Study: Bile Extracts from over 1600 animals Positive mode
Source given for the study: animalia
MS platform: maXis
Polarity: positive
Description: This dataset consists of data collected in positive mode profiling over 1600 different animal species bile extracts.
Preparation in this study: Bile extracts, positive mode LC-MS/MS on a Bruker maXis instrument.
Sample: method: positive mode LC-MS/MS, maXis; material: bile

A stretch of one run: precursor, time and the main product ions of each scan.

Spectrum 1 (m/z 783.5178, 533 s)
120.968:0.07
146.982:0.14
164.007:0.10
165.013:0.04
184.072:1.00
185.077:0.07
337.287:0.03
339.285:0.03
449.358:0.10
520.509:0.03
542.407:0.08
542.492:0.49
543.497:0.13
544.491:0.04
623.485:0.04
643.474:0.04
645.479:0.13
646.481:0.04
666.482:0.55
667.489:0.20
668.493:0.06
725.451:0.06
725.558:0.37
726.560:0.21
727.561:0.04
743.457:0.04
744.426:0.03
780.569:0.03

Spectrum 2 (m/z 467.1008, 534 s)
167.060:0.01
171.005:0.01
184.080:0.02
189.002:0.02
189.022:0.02
201.062:0.01
214.128:0.02
249.144:0.02
264.256:0.05
271.058:0.01
329.105:0.02
329.168:0.13
330.169:0.03
436.283:0.01
436.354:0.07
437.348:0.04
438.363:0.02
465.325:0.02
465.366:0.01
467.099:1.00

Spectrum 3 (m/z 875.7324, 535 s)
95.091:0.08
114.064:0.06
146.985:0.14
184.073:0.34
226.952:0.08
447.345:0.07
449.266:0.08
449.300:0.24
449.358:1.00
450.356:0.34
451.329:0.15
451.365:0.06
459.284:0.05
542.474:0.12
544.470:0.06
619.366:0.05
623.508:0.10
666.457:0.16
667.453:0.06
691.520:0.10
693.482:0.12
694.474:0.10
725.503:0.08
725.547:0.17
726.550:0.13
808.491:0.18
809.485:0.09
873.573:0.08

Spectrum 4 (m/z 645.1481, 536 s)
167.041:0.01
239.090:0.02
241.094:0.02
242.082:0.01
285.001:0.01
286.013:0.02
287.001:0.02
299.065:0.02
300.050:0.02
301.064:0.03
355.066:0.04
356.066:0.03
357.057:0.05
358.059:0.02
359.068:0.01
375.073:0.01
420.992:0.02
532.462:0.01
559.399:0.01
617.043:0.02
617.122:0.12
618.118:0.08
619.117:0.04
642.118:0.01
643.115:0.01
643.163:0.01
643.500:0.03
645.149:1.00

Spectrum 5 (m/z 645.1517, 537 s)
169.065:0.04
192.103:0.03
239.089:0.04
285.018:0.03
299.052:0.04
355.051:0.09
356.071:0.04
357.064:0.04
358.068:0.08
373.081:0.04
481.398:0.04
532.431:0.05
604.401:0.03
617.131:0.14
618.109:0.06
619.094:0.05
642.384:0.03
642.464:0.04
642.509:0.04
643.138:0.05
643.185:0.03
643.511:0.10
645.150:1.00

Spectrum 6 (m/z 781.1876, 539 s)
146.981:0.01
167.057:0.01
184.073:0.07
223.059:0.02
224.065:0.01
225.043:0.02
285.006:0.02
286.009:0.01
299.061:0.03
300.066:0.02
301.056:0.02
355.069:0.04
356.070:0.04
357.065:0.04
358.070:0.02
359.028:0.02
360.030:0.01
361.024:0.02
371.100:0.01
372.099:0.01
373.088:0.01
374.085:0.01
430.089:0.01
431.082:0.01
542.492:0.02
666.482:0.02
725.554:0.02
781.188:1.00

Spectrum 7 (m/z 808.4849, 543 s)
124.935:0.02
146.973:0.01
167.980:0.21
184.072:0.07
185.078:0.01
185.991:0.09
301.207:0.04
302.210:0.01
373.138:0.01
373.208:0.15
374.215:0.03
415.171:0.01
415.219:0.03
437.203:0.01
480.236:0.07
481.254:0.02
487.221:0.11
488.174:0.01
488.225:0.04
509.207:0.02
510.199:0.01
530.259:0.01
552.244:0.12
553.246:0.05
765.396:0.02
765.444:0.03
766.452:0.02
808.485:1.00

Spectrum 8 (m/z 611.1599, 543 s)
112.048:0.05
119.086:0.08
149.097:0.10
184.076:0.10
223.065:0.13
225.044:0.13
252.278:0.05
264.266:0.12
275.198:0.05
283.214:0.06
283.257:0.43
284.264:0.08
285.007:0.06
299.060:0.12
300.049:0.10
302.044:0.08
329.038:0.05
337.205:0.06
355.063:0.07
544.271:0.08
552.343:0.05
608.305:0.05
608.414:0.09
608.498:0.46
609.343:0.20
609.404:0.10
609.495:0.30
611.162:1.00

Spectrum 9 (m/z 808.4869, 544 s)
124.939:0.02
146.977:0.01
167.979:0.16
176.992:0.01
184.073:0.04
185.076:0.01
185.989:0.07
301.211:0.08
302.213:0.02
373.208:0.16
374.213:0.04
415.218:0.06
416.223:0.01
437.193:0.02
458.255:0.01
480.244:0.10
481.240:0.02
487.218:0.13
488.222:0.04
509.199:0.02
530.265:0.02
552.107:0.01
552.246:0.12
553.243:0.03
554.242:0.01
765.448:0.03
766.431:0.02
808.487:1.00

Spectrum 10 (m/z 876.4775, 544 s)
146.984:0.06
167.979:0.09
184.079:0.02
185.988:0.03
301.212:0.02
373.211:0.06
374.202:0.03
415.225:0.02
416.232:0.02
449.357:0.02
480.225:0.03
487.204:0.04
531.276:0.02
552.242:0.04
553.262:0.02
690.508:0.02
691.542:0.02
693.479:0.02
725.556:0.02
766.437:0.02
808.193:0.02
808.320:0.05
808.487:1.00
809.492:0.43
810.374:0.02
810.497:0.12
811.499:0.03
815.511:0.02

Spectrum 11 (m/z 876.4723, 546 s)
146.983:0.07
167.980:0.03
184.067:0.05
185.995:0.03
373.175:0.03
373.216:0.05
374.213:0.02
415.222:0.03
480.251:0.06
487.208:0.04
552.240:0.08
553.251:0.02
666.474:0.03
667.483:0.02
691.523:0.02
691.546:0.03
693.463:0.03
694.497:0.02
696.497:0.03
765.417:0.02
808.250:0.02
808.308:0.06
808.489:1.00
809.488:0.47
810.398:0.03
810.496:0.15
811.492:0.02
819.487:0.02

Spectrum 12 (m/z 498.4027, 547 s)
111.104:0.01
142.161:0.01
165.097:0.02
174.101:0.02
175.113:0.01
176.065:0.01
176.083:0.02
177.086:0.01
188.120:0.04
189.089:0.01
190.093:0.06
191.105:0.29
192.110:0.07
202.137:0.01
205.114:0.02
211.015:0.01
219.099:0.01
220.108:0.05
223.035:0.01
226.947:0.02
230.125:0.01
232.145:0.01
414.365:0.01
470.411:0.30
471.411:0.09
472.410:0.04
473.426:0.01
498.404:1.00

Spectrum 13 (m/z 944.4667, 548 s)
167.977:0.05
185.991:0.03
257.156:0.03
373.213:0.04
480.249:0.05
487.154:0.03
487.220:0.06
488.215:0.03
530.256:0.05
542.442:0.03
552.242:0.06
554.260:0.03
559.415:0.04
623.513:0.03
666.448:0.04
666.484:0.05
667.492:0.04
725.562:0.12
808.324:0.07
808.491:1.00
809.191:0.04
809.339:0.03
809.495:0.58
810.340:0.04
810.476:0.12
876.488:0.05
877.483:0.03
940.593:0.04

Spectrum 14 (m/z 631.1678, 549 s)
104.102:0.09
121.058:0.04
183.060:0.06
223.058:0.10
224.061:0.05
225.053:0.07
270.962:0.04
273.180:0.09
285.010:0.10
285.999:0.06
299.065:0.15
300.049:0.11
301.060:0.12
355.061:0.09
357.058:0.12
359.063:0.08
369.290:0.04
432.075:0.06
561.266:0.06
585.510:0.06
585.564:0.04
586.529:0.05
628.180:0.24
629.104:0.15
629.178:0.29
629.397:0.05
629.481:0.07
631.174:1.00

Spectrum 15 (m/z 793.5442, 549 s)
105.075:0.04
107.084:0.05
146.980:0.24
147.108:0.04
166.017:0.03
184.069:0.13
265.250:0.05
331.266:0.05
385.283:0.05
542.372:0.05
542.489:0.85
543.490:0.34
544.489:0.07
649.456:0.05
649.518:0.19
650.528:0.17
651.489:0.04
666.310:0.07
666.482:1.00
667.480:0.46
668.397:0.03
668.487:0.13
725.459:0.10
725.559:0.67
726.555:0.27
727.559:0.06
790.537:0.07
791.545:0.05

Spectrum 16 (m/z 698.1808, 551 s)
167.055:0.06
184.072:0.09
223.062:0.33
224.065:0.10
225.041:0.38
226.036:0.05
227.023:0.06
235.059:0.11
281.049:0.10
285.008:0.19
286.003:0.04
299.059:0.74
300.059:0.22
301.055:0.15
303.018:0.07
344.975:0.04
355.068:0.54
356.073:0.17
357.066:0.12
359.027:0.17
360.026:0.07
367.069:0.05
373.082:0.06
429.086:0.06
694.058:0.04
694.136:0.18
695.135:1.00
696.134:0.49

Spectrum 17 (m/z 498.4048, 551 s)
107.089:0.01
158.966:0.02
175.103:0.01
176.070:0.03
176.091:0.02
184.073:0.01
188.118:0.03
189.082:0.01
190.098:0.09
191.105:0.32
192.108:0.06
193.116:0.01
204.113:0.03
205.108:0.01
219.097:0.02
220.108:0.02
271.143:0.01
273.180:0.16
274.177:0.01
470.234:0.01
470.309:0.03
470.409:0.25
471.416:0.12
472.404:0.01
495.341:0.01
496.423:0.01
496.494:0.01
498.402:1.00

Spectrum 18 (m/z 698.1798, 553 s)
146.974:0.07
167.052:0.16
184.071:0.58
223.066:0.50
224.063:0.13
225.012:0.08
225.043:0.53
226.040:0.10
227.013:0.07
285.013:0.18
299.060:1.00
300.058:0.21
301.054:0.15
342.989:0.07
355.000:0.10
355.068:0.53
356.071:0.13
357.046:0.10
357.079:0.27
359.026:0.11
360.021:0.10
367.080:0.07
371.100:0.09
415.015:0.08
429.095:0.08
695.131:0.76
696.033:0.09
696.125:0.39

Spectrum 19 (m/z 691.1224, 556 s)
184.073:1.00
223.065:0.28
299.063:0.20

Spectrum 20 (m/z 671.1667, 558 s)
223.059:0.03
225.039:0.04
226.056:0.01
227.015:0.01
227.045:0.02
228.057:0.01
268.971:0.01
285.014:0.01
299.064:0.02
300.057:0.01
300.080:0.01
301.059:0.01
303.010:0.02
355.072:0.02
356.070:0.01
357.062:0.01
358.067:0.01
359.029:0.01
418.992:0.01
627.169:0.01
629.299:0.02
629.370:0.06
630.367:0.04
631.386:0.01
669.166:0.02
669.212:0.02
669.517:0.01
671.165:1.00

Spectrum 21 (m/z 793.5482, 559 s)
131.084:0.13
143.088:0.07
146.981:0.17
148.124:0.07
164.008:0.09
184.073:0.36
185.992:0.06
265.251:0.11
266.257:0.07
386.275:0.06
542.353:0.07
542.489:0.91
543.443:0.14
543.498:0.48
615.495:0.06
649.416:0.08
649.462:0.13
649.520:0.54
650.515:0.46
651.529:0.18
666.484:1.00
667.481:0.42
668.493:0.11
725.359:0.06
725.478:0.21
725.554:0.71
726.477:0.10
726.556:0.35

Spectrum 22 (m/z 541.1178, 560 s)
167.054:0.01
264.266:0.03
265.271:0.01
299.058:0.01
300.061:0.01
301.054:0.01
302.058:0.01
541.118:1.00

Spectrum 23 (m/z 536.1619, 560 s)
147.064:0.03
149.044:0.13
167.055:0.40
168.055:0.05
221.082:0.02
223.063:0.07
225.042:0.10
239.094:0.13
240.091:0.02
264.267:0.16
265.270:0.02
281.048:0.12
282.046:0.03
282.275:0.02
283.029:0.05
299.059:1.00
300.062:0.28
301.060:0.15
326.967:0.03
344.975:0.19
345.973:0.06
346.973:0.03
359.026:0.10
360.026:0.04
361.028:0.02
415.031:0.12
416.031:0.05
417.029:0.03

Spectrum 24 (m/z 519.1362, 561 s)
149.044:0.10
167.055:0.50
168.058:0.06
169.050:0.03
223.060:0.04
225.042:0.16
226.043:0.02
227.021:0.02
239.093:0.09
240.086:0.02
264.267:0.03
281.048:0.11
282.049:0.03
283.030:0.11
284.019:0.02
285.021:0.03
299.059:1.00
300.060:0.25
301.055:0.13
302.059:0.03
326.963:0.04
344.975:0.25
345.973:0.08
346.974:0.04
359.028:0.10
360.028:0.04
415.037:0.07
416.034:0.02

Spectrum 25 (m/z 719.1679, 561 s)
105.033:0.02
105.071:0.02
166.017:0.03
183.117:0.02
184.075:0.06
266.288:0.02
279.276:0.03
317.285:0.02
356.077:0.02
357.080:0.02
359.019:0.02
359.251:0.05
360.019:0.02
361.023:0.07
362.242:0.02
401.095:0.02
431.070:0.03
431.088:0.04
691.084:0.02
691.145:0.08
692.148:0.04
693.106:0.03
693.139:0.04
694.132:0.02
717.120:0.04
717.420:0.03
717.559:0.02
719.172:1.00

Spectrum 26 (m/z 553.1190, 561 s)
125.007:0.03
146.061:0.03
149.046:0.04
216.920:0.04
222.054:0.05
253.274:0.03
264.261:0.05
268.256:0.05
276.282:0.03
296.274:0.04
313.150:0.03
358.995:0.03
410.322:0.03
416.312:0.03
469.450:0.03
511.396:0.04
537.421:0.03
551.232:0.03
553.118:1.00

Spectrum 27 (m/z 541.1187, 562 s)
167.053:0.01
264.267:0.07
265.271:0.02
282.278:0.01
299.061:0.01
300.059:0.01
301.058:0.01
541.119:1.00

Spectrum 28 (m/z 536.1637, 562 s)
147.067:0.03
149.044:0.10
167.055:0.40
168.055:0.06
221.085:0.03
223.063:0.05
225.043:0.08
239.093:0.13
240.094:0.03
252.266:0.05
264.267:0.52
265.269:0.07
281.049:0.12
282.049:0.04
282.278:0.07
283.026:0.03
299.060:1.00
300.059:0.26
301.058:0.14
326.963:0.03
344.974:0.22
345.975:0.05
346.972:0.03
359.026:0.11
360.029:0.03
415.035:0.15
416.035:0.07
417.028:0.03

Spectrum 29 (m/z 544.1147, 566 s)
193.018:0.01
252.270:0.01
253.266:0.02
254.270:0.01
262.125:0.01
264.265:0.04
265.265:0.06
266.273:0.05
267.284:0.01
282.267:0.01
283.284:0.01
284.285:0.01
303.053:0.01
305.137:0.03
311.276:0.01
312.308:0.02
486.443:0.01
540.968:0.03
541.117:0.87
541.387:0.01
541.536:0.01
541.924:0.01
542.119:1.00
542.214:0.01
542.437:0.01
542.527:0.01
544.117:0.30

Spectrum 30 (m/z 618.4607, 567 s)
104.111:0.03
131.955:0.03
168.005:0.03
235.127:0.03
266.926:0.03
309.961:0.03
351.929:0.04
393.962:0.07
413.981:0.04
415.955:0.03
455.987:0.03
475.974:0.05
476.001:0.04
477.977:0.10
539.940:0.04
540.003:0.23
558.010:0.06
560.296:0.04
560.355:0.03
560.500:1.00
561.388:0.03
561.430:0.08
561.501:0.32
562.474:0.03
562.510:0.09
615.483:0.03
616.438:0.03
616.506:0.08
